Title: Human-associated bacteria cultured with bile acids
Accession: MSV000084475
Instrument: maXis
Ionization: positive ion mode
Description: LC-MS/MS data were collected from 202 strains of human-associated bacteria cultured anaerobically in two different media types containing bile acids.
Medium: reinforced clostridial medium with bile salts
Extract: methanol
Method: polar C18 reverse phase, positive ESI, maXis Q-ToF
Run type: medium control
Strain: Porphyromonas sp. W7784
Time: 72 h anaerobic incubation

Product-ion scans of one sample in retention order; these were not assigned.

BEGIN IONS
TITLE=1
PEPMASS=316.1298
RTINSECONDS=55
84.0231 308
84.0603 602
86.0767 999
98.0408 87
110.0516 258
112.0348 209
114.0499 113
115.0688 97
127.0699 416
129.0853 183
130.0705 131
132.0873 395
136.0456 461
143.1032 152
158.0769 98
171.0684 114
175.1048 96
185.0796 106
187.0961 143
196.0820 93
217.1047 99
226.0848 112
END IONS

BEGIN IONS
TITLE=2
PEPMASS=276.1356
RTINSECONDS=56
84.0608 78
85.0084 61
86.0769 317
87.0116 235
88.0199 205
97.0099 107
98.0781 97
112.0224 145
127.0232 93
128.0901 149
132.0864 82
143.0433 137
161.0544 289
170.1042 58
194.1056 59
210.1021 63
212.1168 418
230.1284 999
231.1314 129
258.1248 276
259.1269 55
276.1339 114
END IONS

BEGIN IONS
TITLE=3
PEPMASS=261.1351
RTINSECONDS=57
84.0250 230
84.0609 194
86.0769 999
102.0373 78
110.0527 51
130.0340 133
148.0459 71
END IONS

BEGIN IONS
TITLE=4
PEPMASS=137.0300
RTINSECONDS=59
82.0196 75
91.0350 102
92.0056 175
94.0202 205
110.0171 573
119.0183 948
120.0202 67
137.0304 999
END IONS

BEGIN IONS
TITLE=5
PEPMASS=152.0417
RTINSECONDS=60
82.0193 60
82.0451 300
85.0207 57
92.9886 77
98.0412 71
99.0747 58
109.0325 51
110.0169 211
110.0389 55
127.0691 129
128.0300 44
135.0140 999
136.0119 119
152.0425 170
END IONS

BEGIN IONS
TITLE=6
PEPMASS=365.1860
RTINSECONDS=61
84.0617 195
86.0770 206
96.0262 114
110.0535 826
129.0854 174
136.0605 138
152.0410 214
164.0927 368
166.0466 231
194.1049 100
196.1226 168
212.1150 235
229.1456 99
230.1279 999
231.1322 116
234.0874 131
234.1107 142
235.1077 143
251.1412 159
281.1403 528
282.1433 110
329.1654 177
END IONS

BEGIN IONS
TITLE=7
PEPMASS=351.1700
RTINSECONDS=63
84.0243 99
84.0611 253
86.0763 454
96.0252 168
110.0529 144
127.0698 133
128.0903 98
129.0859 359
144.0498 140
154.0359 143
164.0926 533
168.0890 201
189.1100 194
194.1056 166
202.0601 165
212.1159 531
220.0730 114
230.1282 999
231.1287 217
267.1252 769
297.1352 252
315.1480 230
END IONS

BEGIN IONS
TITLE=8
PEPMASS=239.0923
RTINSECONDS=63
84.0609 80
84.9402 49
91.0353 95
119.0321 208
123.0275 276
129.0875 55
136.0599 999
137.0625 63
147.0288 140
165.0409 298
182.0672 57
END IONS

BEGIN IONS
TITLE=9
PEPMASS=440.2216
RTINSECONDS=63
84.0253 52
84.0594 58
86.0758 85
110.0512 67
112.0684 65
115.0694 124
129.0862 61
140.0657 82
145.0798 55
158.0787 162
169.0473 53
175.1039 117
205.0838 45
212.1272 86
213.1120 51
237.1255 50
255.1359 470
256.1372 56
272.1640 65
312.1579 72
380.1818 57
440.2208 999
END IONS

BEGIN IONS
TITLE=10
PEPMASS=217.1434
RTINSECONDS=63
84.0263 80
84.0613 820
86.0769 195
103.0367 122
109.0593 70
110.0535 388
111.0575 61
111.0750 116
112.0710 65
116.0533 999
118.0708 147
120.0628 189
126.0480 66
127.0691 87
129.0860 112
130.0747 102
132.0624 90
139.0709 95
155.0645 111
171.0586 66
199.1059 88
202.0848 122
END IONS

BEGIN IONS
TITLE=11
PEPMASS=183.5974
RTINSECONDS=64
83.0407 116
86.0770 199
93.0254 103
110.0538 999
111.0563 47
116.0533 56
136.0594 72
156.0629 63
END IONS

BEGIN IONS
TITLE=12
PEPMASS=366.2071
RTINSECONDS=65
84.0604 106
86.0768 305
110.0539 999
128.0900 74
136.0603 128
156.0613 132
164.0915 331
166.0473 510
168.0513 67
178.1209 184
190.1189 75
194.1048 99
212.1163 218
223.1434 166
230.1287 440
234.1127 352
235.1085 269
251.1408 305
253.1196 122
281.1410 429
311.1533 96
329.1632 183
END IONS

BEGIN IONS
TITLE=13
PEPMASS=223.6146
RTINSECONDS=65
84.0610 628
86.0773 41
101.0889 58
104.0351 109
110.0529 52
116.0548 111
127.0704 58
129.0861 999
175.1046 73
END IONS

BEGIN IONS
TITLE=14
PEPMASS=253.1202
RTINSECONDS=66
84.0608 59
98.0412 137
110.0539 315
125.0541 152
136.0601 63
167.1044 215
169.1198 42
194.1167 56
195.1004 999
196.1053 76
197.1156 83
END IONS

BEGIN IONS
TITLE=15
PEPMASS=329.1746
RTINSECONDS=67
84.0243 92
84.0611 144
86.0779 165
110.0536 297
112.0679 68
113.0536 84
116.0556 63
120.0646 58
127.0701 999
128.0736 131
129.0852 206
136.0473 47
155.0663 526
156.0676 46
157.0826 44
157.1213 45
159.0636 45
169.0800 69
169.1205 210
175.0990 69
197.0891 53
226.1409 52
END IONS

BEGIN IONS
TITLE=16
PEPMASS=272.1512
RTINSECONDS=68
84.0249 700
84.0608 689
86.0760 469
91.0343 234
102.0384 130
110.0539 698
112.0694 291
126.0346 134
127.0703 999
129.0854 296
130.0343 177
136.0614 356
143.0658 132
153.0867 131
155.0653 193
157.0914 115
158.0750 117
175.1053 204
187.0960 217
209.1167 123
215.1278 632
258.1458 149
END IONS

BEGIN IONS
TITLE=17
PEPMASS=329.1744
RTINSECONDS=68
84.0247 102
84.0605 130
86.0760 167
102.0350 53
103.0348 62
110.0525 187
112.0675 66
120.0643 999
121.0665 94
127.0223 52
127.0705 685
128.0735 60
129.0852 98
132.0646 64
155.0673 588
156.0692 80
166.0722 268
167.0665 53
169.1193 118
175.1027 67
226.1456 52
272.1501 49
END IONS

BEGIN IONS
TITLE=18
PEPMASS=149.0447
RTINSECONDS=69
77.0180 309
78.0231 46
79.0338 393
91.0354 95
93.0497 95
102.0275 64
103.0362 999
104.0409 149
105.0258 186
107.0310 52
END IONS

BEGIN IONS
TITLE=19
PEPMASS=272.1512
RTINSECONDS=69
84.0247 167
84.0600 312
86.0770 200
91.0359 80
110.0546 164
112.0707 93
120.0627 78
127.0708 999
129.0868 175
130.0340 80
136.0582 103
140.0653 83
141.0487 94
155.0687 256
157.0934 78
159.0654 78
187.0961 86
209.0828 89
215.1280 497
216.1335 78
240.1201 83
241.1220 76
END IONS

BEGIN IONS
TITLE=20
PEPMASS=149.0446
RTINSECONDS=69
77.0185 464
78.0228 73
79.0342 274
91.0349 252
93.0516 119
95.0301 159
102.0283 73
103.0354 999
104.0394 125
105.0266 102
107.0293 53
END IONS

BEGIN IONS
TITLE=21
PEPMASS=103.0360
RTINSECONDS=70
77.0179 999
78.0210 88
95.0308 368
96.0333 56
103.0360 311
END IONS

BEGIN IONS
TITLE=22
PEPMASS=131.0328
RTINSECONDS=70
77.0183 579
78.0213 47
95.0308 167
102.0274 99
103.0358 999
104.0390 137
105.0272 118
END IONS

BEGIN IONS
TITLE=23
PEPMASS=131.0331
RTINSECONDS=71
77.0181 473
95.0314 130
102.0271 89
103.0363 999
104.0377 105
105.0265 173
END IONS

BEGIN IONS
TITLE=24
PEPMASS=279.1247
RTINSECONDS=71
84.0244 134
84.0617 416
86.0396 317
86.0779 241
105.0563 126
110.0558 119
112.0199 110
119.0325 113
120.0634 999
127.0238 136
129.0860 375
130.0716 209
136.0488 275
143.0678 253
143.1032 159
146.0445 127
147.0958 259
154.0841 137
171.0644 262
182.0709 161
275.1631 125
279.1260 181
END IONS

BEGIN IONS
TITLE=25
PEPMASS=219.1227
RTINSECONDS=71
86.0766 999
87.0347 45
110.0539 53
128.0901 87
129.0885 55
132.0860 226
133.0886 56
136.0582 48
173.1163 161
END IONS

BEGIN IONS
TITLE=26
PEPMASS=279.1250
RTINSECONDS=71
83.0419 112
84.0248 130
84.0621 657
86.0402 446
86.0769 999
87.0806 100
110.0534 283
112.0712 118
115.0691 96
120.0637 589
129.0848 176
136.0442 169
137.0537 93
143.0640 180
143.0997 115
147.0968 138
166.0726 91
171.0624 267
218.1425 117
220.0918 114
275.1621 162
276.1722 90
END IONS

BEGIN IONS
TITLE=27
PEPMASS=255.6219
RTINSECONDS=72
83.0442 62
84.0244 66
84.0617 108
108.0291 66
110.0531 459
120.0662 61
125.0547 136
127.0705 67
129.0838 68
156.0639 73
169.1175 84
194.1169 120
195.1011 999
196.1042 168
197.1165 125
206.0782 96
223.1440 74
230.1272 63
234.1125 121
235.1075 68
251.1439 70
253.1202 69
END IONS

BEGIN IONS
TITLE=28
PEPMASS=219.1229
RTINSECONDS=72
84.0592 58
86.0770 999
87.0792 78
110.0547 61
128.0905 50
132.0856 197
173.1153 112
END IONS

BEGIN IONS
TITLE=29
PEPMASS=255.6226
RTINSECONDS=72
84.0606 219
86.0772 135
98.0438 82
110.0533 664
112.0971 97
116.0561 219
125.0556 167
127.0717 200
143.0468 121
157.0942 106
166.0731 110
167.1050 238
169.1169 88
194.1072 118
195.1017 999
196.1024 116
197.1153 145
206.0838 113
216.0632 97
234.1157 131
235.1101 123
251.1369 104
END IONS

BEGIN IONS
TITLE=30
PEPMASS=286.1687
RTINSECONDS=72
84.0238 61
84.0612 202
86.0415 60
86.0787 157
95.0405 70
110.0537 257
116.0534 999
117.0570 108
120.0637 84
128.0518 65
136.0620 103
143.0660 84
143.1027 329
152.0433 123
153.0516 59
153.0869 111
156.0608 60
181.0833 123
183.1333 178
187.0932 183
215.1240 63
228.1090 56
END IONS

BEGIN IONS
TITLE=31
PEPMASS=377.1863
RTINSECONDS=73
84.0240 61
84.0599 139
86.0770 69
102.0362 77
116.0527 117
120.0644 279
129.0854 64
150.0766 240
166.0716 107
180.0899 64
183.0980 60
198.1001 192
201.1128 59
215.1277 73
216.1118 999
217.1121 48
217.1422 49
293.1394 333
295.1569 204
341.1656 193
343.1740 45
359.1764 59
END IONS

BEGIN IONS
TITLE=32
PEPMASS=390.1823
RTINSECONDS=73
84.0247 588
86.0765 999
102.0370 183
110.0535 177
120.0657 209
129.0479 100
129.0858 124
130.0333 191
143.0677 94
148.0453 266
155.0682 98
170.1035 147
187.1313 77
213.0834 112
214.1165 76
215.1294 687
228.1271 103
231.0936 70
241.0716 230
243.1268 130
259.0849 362
260.0858 82
END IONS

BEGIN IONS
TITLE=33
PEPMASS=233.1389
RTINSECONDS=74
84.0248 46
84.0612 392
84.9382 57
85.0628 49
86.0771 999
87.0794 78
110.0533 184
120.0615 76
123.0388 55
124.0960 60
127.0770 49
129.0880 144
130.0739 45
132.0860 200
142.1065 149
160.0555 47
167.9973 48
END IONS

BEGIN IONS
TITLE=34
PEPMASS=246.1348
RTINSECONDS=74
79.9934 106
82.0475 70
84.0611 290
85.0191 119
86.0771 277
87.0361 181
91.0366 74
98.0038 194
110.0064 563
110.0528 124
113.0902 517
120.0642 95
124.0233 160
129.0856 150
141.0870 999
142.0889 85
155.1053 166
166.0735 384
167.0765 83
181.0845 111
187.0936 158
212.0800 115
END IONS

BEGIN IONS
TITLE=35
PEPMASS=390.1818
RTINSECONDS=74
83.0401 47
84.0257 227
84.0607 46
86.0423 52
86.0769 999
95.0442 43
102.0358 214
110.0536 158
120.0616 81
129.0875 98
130.0330 208
148.0447 209
167.0688 55
171.0619 40
195.0768 46
209.0847 43
213.0780 72
215.1266 211
240.1340 53
241.0723 248
243.1220 71
259.0827 260
END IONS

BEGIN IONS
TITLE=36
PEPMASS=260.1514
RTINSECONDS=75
75.0340 118
84.0240 164
84.0615 257
86.0769 999
102.0377 46
110.0526 62
129.0857 59
132.0853 61
143.1021 609
144.1063 100
197.1213 67
244.1499 57
END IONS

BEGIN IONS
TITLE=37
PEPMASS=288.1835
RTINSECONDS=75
84.0615 279
86.0769 999
87.0810 93
100.0554 91
110.0532 138
113.0568 78
115.0696 81
116.0542 314
129.0842 141
141.0832 107
143.1008 252
158.0773 117
164.0698 83
173.1174 82
175.1028 228
181.0849 187
183.1369 179
185.1520 81
187.0945 96
189.1121 133
215.1273 184
229.0915 161
END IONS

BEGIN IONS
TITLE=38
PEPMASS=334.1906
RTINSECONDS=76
84.0261 195
84.0614 254
86.0773 632
87.0815 59
101.0528 245
102.0364 73
110.0520 64
112.0720 74
120.0644 160
121.0664 69
129.0853 137
142.1064 205
143.1039 91
157.1202 74
166.0724 52
167.0753 80
169.0856 51
181.0828 52
187.1317 999
188.1348 142
203.0908 61
221.1013 58
END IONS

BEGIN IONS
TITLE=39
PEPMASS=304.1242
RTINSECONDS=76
84.0239 145
84.0609 643
86.0766 999
104.0366 144
107.0312 112
110.0543 350
116.0520 131
127.0707 739
129.0857 295
136.0579 107
141.0867 117
142.1091 225
143.1042 113
150.0406 102
152.0387 112
155.1024 153
187.1306 359
201.1120 162
215.0725 391
227.1037 154
244.1337 120
247.1030 173
END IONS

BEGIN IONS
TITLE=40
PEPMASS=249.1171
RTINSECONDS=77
84.0612 604
86.0771 999
87.0367 146
88.0210 288
96.0611 332
102.0352 132
104.0360 244
110.0050 136
110.0542 522
113.0885 126
114.0930 147
124.0236 138
125.0260 124
129.0849 108
132.0854 103
133.0154 576
138.0504 138
141.0853 370
142.0870 294
150.0425 303
156.0867 235
166.0772 152
END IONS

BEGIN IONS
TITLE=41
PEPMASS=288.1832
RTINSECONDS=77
84.0618 147
86.0769 999
87.0797 55
110.0530 112
112.0685 52
116.0518 53
120.0620 48
129.0849 133
136.0591 77
143.1000 68
147.0970 40
156.0650 53
173.1149 67
175.0955 78
183.1348 45
185.1513 133
187.0948 51
235.1137 40
END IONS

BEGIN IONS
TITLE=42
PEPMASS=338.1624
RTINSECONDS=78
84.0245 983
84.0612 235
86.0768 417
102.0361 752
110.0527 190
112.0696 325
115.0711 133
120.0655 146
129.0860 483
130.0336 847
148.0464 533
157.0927 164
164.0685 146
169.0835 242
207.1008 148
227.0928 141
241.0734 246
241.1185 665
244.1553 183
258.1472 638
285.1563 159
286.1425 999
END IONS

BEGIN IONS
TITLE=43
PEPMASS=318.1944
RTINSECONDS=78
84.0247 72
84.0606 154
86.0772 999
110.0537 148
116.0533 49
120.0464 52
124.0238 53
128.0909 77
129.0522 50
129.0873 113
130.0336 110
143.1025 148
173.1144 495
174.1194 42
185.1521 155
201.1112 99
213.1493 49
215.1262 80
219.1207 58
END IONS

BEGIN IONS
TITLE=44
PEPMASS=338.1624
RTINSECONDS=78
84.0246 999
84.0613 93
85.0085 63
85.0257 69
86.0767 360
102.0369 704
110.0542 104
112.0691 274
129.0856 154
130.0337 436
148.0453 391
157.0928 103
169.0833 116
199.0965 100
227.0911 116
241.0718 228
241.1200 480
258.1470 380
269.1151 196
285.1590 75
286.1417 984
287.1453 106
END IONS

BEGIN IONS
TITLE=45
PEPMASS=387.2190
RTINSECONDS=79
84.0247 203
84.0600 62
86.0771 322
102.0356 150
110.0539 63
116.0523 128
128.0904 81
129.0869 165
130.0336 99
148.0457 156
171.0620 48
173.0805 69
173.1151 493
187.0950 999
188.0996 85
197.1164 115
201.1098 56
214.1208 71
215.1281 191
241.0733 81
259.0837 46
340.1568 45
END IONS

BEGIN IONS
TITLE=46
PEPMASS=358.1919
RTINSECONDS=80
84.0249 218
84.0609 705
86.0406 443
86.0774 812
109.0597 116
110.0534 308
112.0711 155
129.0865 445
132.0859 999
141.0876 187
143.1026 463
147.0607 125
148.0467 264
152.0674 120
156.0646 138
181.0818 165
183.1365 616
184.1401 201
187.0934 138
189.0725 676
189.1112 352
261.1362 133
END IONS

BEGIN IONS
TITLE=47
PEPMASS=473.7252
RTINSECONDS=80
86.0404 331
86.0770 669
102.0383 166
129.0870 698
133.0432 200
134.0289 194
143.1030 999
144.1050 288
157.1216 250
177.0738 373
183.1357 197
185.1525 277
189.1075 185
226.1108 279
233.1405 173
245.0658 356
262.0930 389
299.1631 233
388.6700 463
389.1718 243
414.1937 173
471.2183 249
END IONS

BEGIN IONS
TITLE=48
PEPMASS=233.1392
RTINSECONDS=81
75.0426 46
84.0254 155
84.0624 133
86.0768 999
87.0795 63
101.0512 45
110.0544 90
129.0863 70
132.0862 246
142.1066 108
143.1016 43
187.1318 104
233.1408 43
END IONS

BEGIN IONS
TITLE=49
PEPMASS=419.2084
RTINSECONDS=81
84.0251 498
84.0623 293
86.0773 999
89.0517 225
110.0553 237
129.0847 319
130.0354 616
143.1051 272
147.0627 260
148.0442 242
155.0680 313
169.0826 344
187.0942 929
197.0876 399
205.1089 438
215.0908 802
221.1191 291
225.0753 289
230.1283 266
241.1432 452
338.1658 370
384.1951 299
END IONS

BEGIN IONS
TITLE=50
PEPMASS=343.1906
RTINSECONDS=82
84.0253 183
84.0622 93
86.0763 144
102.0366 356
110.0542 170
116.0538 999
127.0700 467
129.0851 88
155.0669 242
167.0673 94
181.0832 69
185.1514 69
187.0949 520
188.0954 51
201.1111 724
209.0803 92
226.1074 74
227.0912 495
228.0930 57
229.1092 215
244.1194 214
244.1553 70
END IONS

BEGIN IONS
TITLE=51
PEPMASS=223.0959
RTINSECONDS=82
103.0365 123
120.0639 999
121.0664 48
129.0883 50
130.0489 130
132.0278 51
158.0470 152
END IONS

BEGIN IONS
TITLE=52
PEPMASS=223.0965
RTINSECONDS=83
84.0610 64
91.0349 50
103.0367 141
120.0642 999
121.0659 105
130.0480 89
132.0277 87
158.0465 65
END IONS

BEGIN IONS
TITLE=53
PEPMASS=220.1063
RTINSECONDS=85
85.0454 59
86.0768 211
90.0367 92
91.0345 46
95.0330 115
98.0042 50
103.0355 258
110.0520 162
115.0723 62
120.0647 999
124.0564 79
129.0925 47
130.0478 142
132.0843 95
136.0618 44
136.9235 55
156.0616 140
158.0475 52
159.0533 85
165.0383 59
173.1124 44
199.0570 51
END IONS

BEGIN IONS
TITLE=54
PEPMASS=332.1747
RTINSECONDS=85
84.0258 186
84.0621 88
86.0410 53
86.0775 999
87.0780 85
90.0360 130
102.0359 171
110.0544 140
120.0627 52
122.0446 48
129.0862 78
155.0667 162
156.0652 44
166.0465 41
201.0744 468
215.1292 191
216.1287 45
219.0888 51
END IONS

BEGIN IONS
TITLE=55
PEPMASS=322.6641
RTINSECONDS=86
84.0637 174
86.0400 450
86.0774 931
102.0365 147
113.0546 133
116.0551 159
120.0640 130
129.0846 174
143.0643 249
143.1022 999
158.0784 168
159.0619 231
171.0625 297
171.1016 123
173.1133 295
175.1057 595
187.0594 148
202.1116 122
269.1108 119
281.0172 129
287.1239 199
304.1501 232
END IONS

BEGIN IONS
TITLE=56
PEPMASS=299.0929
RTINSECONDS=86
80.0303 202
84.0247 176
84.0616 467
85.0289 190
86.0761 999
87.0804 263
88.0196 171
101.0505 209
110.0547 821
112.0573 232
126.0743 232
129.0830 577
136.0585 176
155.1021 213
167.0736 220
172.0842 225
173.1148 485
175.1071 213
185.0865 171
201.1106 692
237.1166 202
258.1068 188
END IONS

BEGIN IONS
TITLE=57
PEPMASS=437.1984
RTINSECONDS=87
84.0249 143
86.0763 157
102.0364 103
110.0536 87
112.0676 109
116.0520 88
127.0692 99
129.0875 136
136.0603 999
137.0662 82
181.0829 112
186.1120 124
201.1104 84
203.0900 956
204.0930 120
207.1019 212
227.0936 107
229.1234 177
230.1285 118
235.1038 149
280.1048 174
357.1371 132
END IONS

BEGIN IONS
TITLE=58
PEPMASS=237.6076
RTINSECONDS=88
84.0597 212
84.9410 41
86.0412 93
86.0763 104
91.0364 78
99.0786 59
102.0380 45
110.0523 77
110.9581 57
112.0713 97
119.9934 42
120.0645 999
121.0454 50
121.0655 197
124.0241 51
129.0475 54
129.0862 155
130.1010 53
203.9308 44
210.1284 61
225.0916 41
236.0352 43
END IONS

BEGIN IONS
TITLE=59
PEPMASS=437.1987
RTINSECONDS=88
84.0233 72
84.0601 92
86.0782 46
98.0411 41
102.0378 49
110.0519 44
115.0668 42
116.0543 107
119.0329 88
120.0641 56
129.0857 88
136.0590 576
137.0639 43
175.1054 45
203.0908 999
204.0930 100
207.0985 186
229.1205 84
239.1387 41
280.1080 155
387.1442 42
END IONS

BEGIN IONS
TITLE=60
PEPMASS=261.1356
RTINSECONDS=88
84.0247 999
84.0616 73
86.0768 787
102.0361 123
110.0539 527
111.0564 58
129.0869 81
132.0868 296
143.1035 80
147.0952 45
197.1159 253
227.1037 47
END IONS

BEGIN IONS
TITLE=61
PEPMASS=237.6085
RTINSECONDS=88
84.0611 209
86.0413 63
86.0752 184
103.0363 75
108.0373 56
110.0532 253
120.0639 999
121.0715 84
123.0745 56
129.0869 239
132.0634 175
135.0741 54
136.0614 67
139.0667 49
141.0504 51
158.0948 60
175.1026 64
187.0910 75
203.0886 83
210.1480 48
221.1222 86
225.0065 52
END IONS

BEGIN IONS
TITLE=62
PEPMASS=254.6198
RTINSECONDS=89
84.0246 393
84.0613 149
85.0301 108
85.0631 65
86.0772 367
110.0536 999
112.0695 58
113.0557 99
120.0654 101
127.0227 87
129.0865 258
136.0553 64
138.0532 68
143.1050 106
156.0600 81
157.9966 70
162.0777 105
166.0440 82
195.1010 197
210.1092 130
227.1044 137
234.1221 76
END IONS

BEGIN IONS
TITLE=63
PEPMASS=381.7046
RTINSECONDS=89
83.0409 160
84.0234 186
84.0600 192
86.0766 80
110.0542 277
119.0328 98
129.0853 609
130.0705 85
136.0585 999
147.0273 127
147.0987 90
156.0601 191
181.0844 221
215.1280 258
216.1330 112
258.0658 98
261.1347 87
272.1616 108
297.1382 164
343.2217 145
345.1580 123
379.2053 79
END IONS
